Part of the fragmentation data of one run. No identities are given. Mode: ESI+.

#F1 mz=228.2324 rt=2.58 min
Top (50-100%): [228.2319]
Mid (5-20%): [84.9598, 71.9904]

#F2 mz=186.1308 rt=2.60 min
Top (50-100%): [163.1148]
High (20-50%): [93.0366, 61.0107, 79.0210, 75.0263, 145.1041, 84.9596]
Mid (5-20%): [95.0158, 88.0217, 138.0548, 77.0057]
Low (0-5%): [107.0524, 156.1995, 170.1398, 51.0224]

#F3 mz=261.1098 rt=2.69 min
Top (50-100%): [261.1095]
High (20-50%): [84.9596]
Mid (5-20%): [237.9091]
Low (0-5%): [176.0021, 72.9235]

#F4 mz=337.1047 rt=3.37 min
Top (50-100%): [337.1040]
Mid (5-20%): [80.9479]
Low (0-5%): [234.0796, 232.9257, 70.0075, 60.0849, 73.9664]

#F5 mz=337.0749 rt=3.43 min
Top (50-100%): [337.0734]
Mid (5-20%): [80.9480, 71.0034]
Low (0-5%): [63.0603, 89.9773]

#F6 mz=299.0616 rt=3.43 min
Top (50-100%): [299.0613]
Mid (5-20%): [262.9843, 232.0968, 73.0470, 79.8966]

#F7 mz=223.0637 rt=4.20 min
Top (50-100%): [223.0636]
High (20-50%): [84.9598, 155.9742]
Mid (5-20%): [207.0326, 209.0107, 200.9724, 176.9817, 149.0237, 59.0400, 130.0550, 87.9495, 84.0096]

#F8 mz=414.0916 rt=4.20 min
Top (50-100%): [414.0920]
High (20-50%): [80.9479]
Mid (5-20%): [90.9762, 409.6917, 177.9677, 182.8513, 254.1346, 201.2174, 110.9437]

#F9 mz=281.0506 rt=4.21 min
Top (50-100%): [82.9448, 281.0512]
High (20-50%): [266.9981]
Mid (5-20%): [73.0470, 52.0804]

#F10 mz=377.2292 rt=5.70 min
Top (50-100%): [57.0704, 156.1384]
Mid (5-20%): [100.0755]
Low (0-5%): [330.7346]

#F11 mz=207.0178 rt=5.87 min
Top (50-100%): [115.9641]
High (20-50%): [165.1135, 133.9746]
Mid (5-20%): [84.9599, 184.0016, 80.9479, 148.0868, 190.0973, 166.0979, 165.9914, 124.0866]
Low (0-5%): [149.0599, 156.9911, 149.0718, 116.9718, 143.9970]

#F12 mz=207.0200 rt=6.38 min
Top (50-100%): [115.9642]
High (20-50%): [133.9748]
Mid (5-20%): [165.1136, 184.0016, 84.9599, 166.0977, 148.0869, 124.0870, 165.9910, 143.9967, 190.0975, 80.9480]
Low (0-5%): [125.9863]

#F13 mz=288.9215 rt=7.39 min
Top (50-100%): [90.9766]
High (20-50%): [220.9350]
Mid (5-20%): [242.9072, 224.8960]
Low (0-5%): [84.9598]

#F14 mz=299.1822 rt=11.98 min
Top (50-100%): [299.1823]
High (20-50%): [90.9765]
Mid (5-20%): [253.1770, 175.6950, 102.7092, 134.8008, 187.3456, 139.7185]
Low (0-5%): [58.7029]

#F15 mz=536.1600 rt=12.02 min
Top (50-100%): [299.0609]
High (20-50%): [167.0551, 91.0572]
Mid (5-20%): [149.0451, 281.0510, 73.0471, 344.9768, 239.0947, 415.0352, 300.0608]
Low (0-5%): [283.0293, 225.0426, 359.0270]

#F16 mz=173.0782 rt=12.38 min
Top (50-100%): [173.0784]
Low (0-5%): [132.0806, 59.0495, 118.9671, 72.0447, 124.8930]

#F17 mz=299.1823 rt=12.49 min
Top (50-100%): [299.1824]
High (20-50%): [90.9768]
Mid (5-20%): [97.8573, 256.7916, 241.2897, 172.9998]
Low (0-5%): [57.9822, 65.9298]

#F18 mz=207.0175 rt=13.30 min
Top (50-100%): [115.9641]
High (20-50%): [133.9747]
Mid (5-20%): [165.1135, 184.0019, 165.9908, 58.0656, 148.0869, 190.0974]
Low (0-5%): [124.0867, 156.9912]

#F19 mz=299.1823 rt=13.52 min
Top (50-100%): [299.1823]
High (20-50%): [90.9766]
Mid (5-20%): [253.1779, 123.8753]
Low (0-5%): [111.0813]

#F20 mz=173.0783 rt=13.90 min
Top (50-100%): [173.0786]
Low (0-5%): [132.0809, 133.0754, 130.9997, 59.0497, 146.0719]

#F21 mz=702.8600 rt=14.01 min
Top (50-100%): [226.9516, 158.9641, 90.9767]
Mid (5-20%): [362.9279]
Low (0-5%): [343.1731, 385.4409, 210.1260, 53.9586]

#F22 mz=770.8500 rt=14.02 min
Top (50-100%): [226.9516, 158.9641, 90.9766]
Mid (5-20%): [362.9260, 330.9008, 472.3698, 261.8294, 376.8278, 279.7075, 185.1967, 422.8108]
Low (0-5%): [61.0558, 66.8810]

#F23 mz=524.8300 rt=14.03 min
Top (50-100%): [184.8889, 252.8759]
High (20-50%): [320.8640]
Mid (5-20%): [453.1999, 314.2131]
Low (0-5%): [160.1559, 85.8655, 53.9104]

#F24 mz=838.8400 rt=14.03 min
Top (50-100%): [226.9516, 158.9641]
High (20-50%): [90.9768]
Mid (5-20%): [362.9240, 595.2222, 193.9075, 631.9468, 402.9566, 131.1400]
Low (0-5%): [166.8921, 69.9950, 104.1165, 69.9991]

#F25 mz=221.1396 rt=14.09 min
Top (50-100%): [221.1435, 162.1022]
High (20-50%): [163.0979, 180.1130, 179.1292, 163.0862, 161.1073]
Mid (5-20%): [204.1111, 156.9696, 121.0760, 97.0758, 124.0871, 109.0761, 178.1333, 138.1019, 176.1190, 178.1083, 122.0712, 163.1224, 80.9478, 162.1287, 153.9809]

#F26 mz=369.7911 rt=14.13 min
Top (50-100%): [107.9668]
High (20-50%): [284.8131, 90.9766]
Mid (5-20%): [285.8146]
Low (0-5%): [138.0657]

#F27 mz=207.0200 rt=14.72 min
Top (50-100%): [115.9639]
High (20-50%): [133.9744]
Mid (5-20%): [184.0013, 165.9908]
Low (0-5%): [156.9905, 116.9716]

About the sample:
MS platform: Q Exactive
Run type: blank
Project: ABX 3D Mouse Plates 22-28
